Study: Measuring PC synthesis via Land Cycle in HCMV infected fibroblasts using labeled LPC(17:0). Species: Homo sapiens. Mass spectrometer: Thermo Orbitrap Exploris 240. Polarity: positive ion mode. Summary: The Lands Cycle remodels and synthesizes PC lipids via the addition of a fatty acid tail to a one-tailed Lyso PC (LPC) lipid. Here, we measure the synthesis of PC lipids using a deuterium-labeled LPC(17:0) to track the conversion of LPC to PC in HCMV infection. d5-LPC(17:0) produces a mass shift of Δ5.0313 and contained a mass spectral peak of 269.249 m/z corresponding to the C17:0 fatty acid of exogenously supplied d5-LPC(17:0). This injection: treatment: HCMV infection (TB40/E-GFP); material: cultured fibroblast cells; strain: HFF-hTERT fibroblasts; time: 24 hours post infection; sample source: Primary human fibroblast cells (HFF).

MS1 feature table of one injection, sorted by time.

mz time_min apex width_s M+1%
753.7304 12.72 8.3e4 12 -
243.2107 12.72 6.5e4 6 -
810.7897 12.72 6.1e4 4 -
1065.8813 12.73 9.8e4 5 97
349.2948 12.73 5.8e4 45 -
371.3155 12.73 5.8e4 21 -
355.0699 12.73 5.7e4 18 -
1349.2812 12.74 2.7e5 4 85
950.9105 12.74 1.7e5 7 68
871.7712 12.74 8.4e4 7 -
1055.8821 12.74 6.2e4 13 -
866.8157 12.76 4.1e5 10 55
1354.2365 12.76 4.1e5 4 108
1030.8785 12.76 1.8e5 11 99
752.7269 12.76 1.6e5 7 -
992.8624 12.76 1.6e5 8 59
877.7242 12.76 8.9e4 39 -
648.4618 12.76 7.7e4 304 -
728.6666 12.76 6.9e4 23 -
1076.9577 12.76 6.6e4 17 69
717.5939 12.77 5.0e5 5 53
738.7115 12.77 4.3e5 5 50
1375.2967 12.77 2.9e5 4 134
723.6752 12.77 2.2e5 4 32
769.6072 12.77 1.3e5 4 35
778.7429 12.77 1.2e5 6 55
786.5985 12.77 1.0e5 7 -
1114.9727 12.77 7.8e4 12 -
1380.2524 12.79 5.7e5 4 96
766.7427 12.79 4.5e5 6 63
1026.9413 12.79 3.1e5 6 77
947.8026 12.79 1.6e5 5 72
1050.9409 12.79 8.7e4 9 -
935.8023 12.80 5.3e5 12 75
1000.9255 12.80 2.9e5 14 76
836.8055 12.80 2.5e5 7 69
920.8989 12.80 2.1e5 7 63
739.6357 12.80 2.0e5 5 54
910.8203 12.80 1.6e5 7 67
841.7607 12.80 1.3e5 7 52
860.8054 12.80 1.1e5 7 67
1091.8968 12.80 9.1e4 4 -
966.8261 12.80 9.0e4 5 68
944.8984 12.80 7.6e4 6 -
915.7770 12.80 6.5e4 7 -
976.9258 12.81 3.9e5 7 71
1064.9569 12.81 3.8e5 8 81
734.6804 12.81 3.7e5 4 59
818.7740 12.81 2.5e5 4 61
951.7766 12.81 1.5e5 12 70
884.8052 12.81 9.3e4 7 53
895.7563 12.81 8.0e4 54 -
1351.1060 12.81 5.9e4 18 -
772.6958 12.83 6.4e5 4 59
856.7893 12.83 3.6e5 4 58
777.6510 12.83 2.7e5 4 68
985.8185 12.83 1.8e5 10 81
897.7879 12.83 1.4e5 6 -
968.8982 12.83 8.6e4 3 -
994.9150 12.83 7.3e4 8 99
793.6250 12.84 8.8e4 3 -
689.6202 12.85 1.4e5 6 44
1052.9571 12.85 1.2e5 9 87
878.7277 12.85 5.7e4 67 -
862.8212 12.87 2.9e5 7 66
968.8630 12.87 2.6e5 12 72
946.9150 12.87 2.2e5 7 71
1345.1466 12.87 1.8e5 21 -
867.7766 12.87 1.3e5 7 56
1003.9447 12.88 1.7e5 8 41
980.2768 12.88 1.3e5 3 99
1944.5226 12.88 7.9e4 5 105
918.8470 12.89 4.9e5 8 66
792.7585 12.89 1.7e5 6 63
923.8024 12.89 1.2e5 7 64
764.7273 12.89 1.1e5 7 59
936.8358 12.89 1.0e5 7 78
973.8183 12.89 6.8e4 9 58
743.6098 12.91 1.5e5 7 56
1020.9311 12.91 6.5e4 5 -
1056.8944 12.91 6.1e4 15 74
1002.9416 12.92 2.7e5 7 -
1090.9732 12.92 2.0e5 11 89
1012.8371 12.92 7.6e4 11 -
677.6203 12.92 7.1e4 3 -
1350.1021 12.92 6.1e4 16 -
760.6959 12.92 6.0e4 3 -
1006.8786 12.94 4.0e5 12 71
950.9101 12.94 3.1e5 5 71
1346.1502 12.94 1.6e5 23 -
912.8367 12.94 9.1e4 10 83
996.9299 12.94 7.7e4 9 -
1429.2403 12.94 6.8e4 17 91
885.7869 12.95 5.5e5 5 55
922.8786 12.95 1.7e5 5 69
901.7613 12.95 9.8e4 4 73
888.8367 12.95 8.5e4 11 -
349.2589 12.95 6.1e4 12 -
1011.8340 12.96 1.1e5 9 -
798.7116 12.96 1.0e5 5 -
799.7147 12.96 8.7e4 3 -
972.9300 12.96 6.9e4 11 -
961.8183 12.98 4.0e5 9 69
977.7923 12.98 1.2e5 8 56
999.9125 12.99 9.3e4 7 -
949.8188 12.99 6.5e4 12 -
715.6358 13.00 2.4e5 5 51
710.6803 13.00 1.9e5 5 41
794.7740 13.00 1.6e5 5 62
948.8944 13.02 2.7e5 7 77
944.8631 13.02 2.6e5 15 68
927.7761 13.02 1.6e5 6 75
938.8514 13.02 8.7e4 8 -
761.5876 13.02 6.0e4 10 -
983.8820 13.03 5.8e5 11 -
976.9255 13.03 4.4e5 6 78
769.6250 13.03 4.3e5 4 49
818.7740 13.03 4.2e5 5 57
790.7427 13.03 3.2e5 4 61
775.7063 13.03 1.9e5 4 50
830.7738 13.03 8.4e4 4 77
762.7119 13.03 6.6e4 3 -
804.7581 13.05 1.1e5 4 -
1066.9731 13.06 3.6e5 10 77
987.8338 13.06 1.7e5 8 82
1347.1593 13.06 1.5e5 22 72
994.8784 13.06 9.0e4 12 86
1017.2862 13.07 9.1e4 3 188
1078.9731 13.07 6.3e4 14 -
974.9101 13.09 1.7e5 8 67
736.6961 13.09 9.7e4 5 61
1020.8942 13.09 8.0e4 7 84
937.8180 13.10 4.7e5 6 73
1002.9409 13.10 2.7e5 7 76
953.7925 13.10 1.0e5 7 74
741.6520 13.10 9.8e4 5 43
1018.8575 13.10 6.5e4 5 91
918.8263 13.11 7.1e4 5 -
1028.9569 13.13 1.4e5 20 89
1052.9358 13.13 1.2e5 6 90
1054.9724 13.13 1.0e5 10 73
968.8418 13.14 2.6e5 6 69
970.8786 13.14 2.1e5 11 76
1032.8943 13.14 2.0e5 14 71
922.9145 13.14 1.7e5 3 43
978.9381 13.14 1.3e5 12 61
838.8211 13.14 1.2e5 4 -
1116.9883 13.14 8.6e4 13 100
1058.9103 13.14 7.7e4 12 75
774.7115 13.16 6.1e5 6 65
858.8050 13.16 3.9e5 6 66
779.6668 13.16 3.2e5 5 59
894.8472 13.16 1.6e5 11 66
844.7907 13.16 8.4e4 4 -
795.6408 13.16 7.5e4 5 -
816.7586 13.16 6.5e4 3 -
999.9497 13.16 6.2e4 5 -
703.6359 13.18 4.7e5 5 54
782.7743 13.18 2.5e5 5 59
698.6804 13.18 1.5e5 4 48
914.8523 13.18 7.7e4 7 89
1001.9288 13.18 7.0e4 7 -
1042.9726 13.20 5.1e5 11 78
1008.8941 13.20 3.2e5 11 70
963.8341 13.20 2.2e5 9 76
1092.9887 13.20 2.0e5 11 72
1373.1782 13.20 1.9e5 21 89
999.8126 13.20 1.2e5 6 95
979.8078 13.20 6.0e4 10 -
1078.9518 13.21 3.7e5 4 79
864.8367 13.21 2.8e5 5 57
920.8627 13.21 2.4e5 10 69
948.9305 13.21 2.0e5 6 76
869.7920 13.21 1.3e5 6 62
1013.8497 13.21 9.4e4 11 68
1064.9353 13.21 7.4e4 3 102
938.8515 13.21 6.9e4 8 -
925.8179 13.21 6.6e4 7 67
855.7403 13.21 5.9e4 31 -
894.8260 13.22 2.3e5 5 61
978.9204 13.22 1.1e5 5 75
997.8980 13.22 7.9e4 7 -
745.6254 13.24 2.3e5 5 53
794.7741 13.24 2.3e5 5 51
766.7429 13.24 1.9e5 5 51
762.7115 13.24 1.5e5 5 50
1004.9569 13.24 1.4e5 8 79
846.8049 13.24 9.2e4 3 79
1436.3146 13.24 8.7e4 3 137
806.7742 13.24 7.2e4 5 -
1054.2960 13.24 7.0e4 4 193
780.7583 13.24 6.1e4 3 -
1094.9951 13.24 6.1e4 9 -
944.8421 13.25 1.1e5 7 77
996.8938 13.25 7.8e4 7 -
767.6671 13.25 7.5e4 4 -
800.7274 13.26 8.1e4 4 73
1457.2711 13.26 7.2e4 22 88
1020.8733 13.26 6.4e4 7 90
1034.9099 13.28 2.4e5 7 80
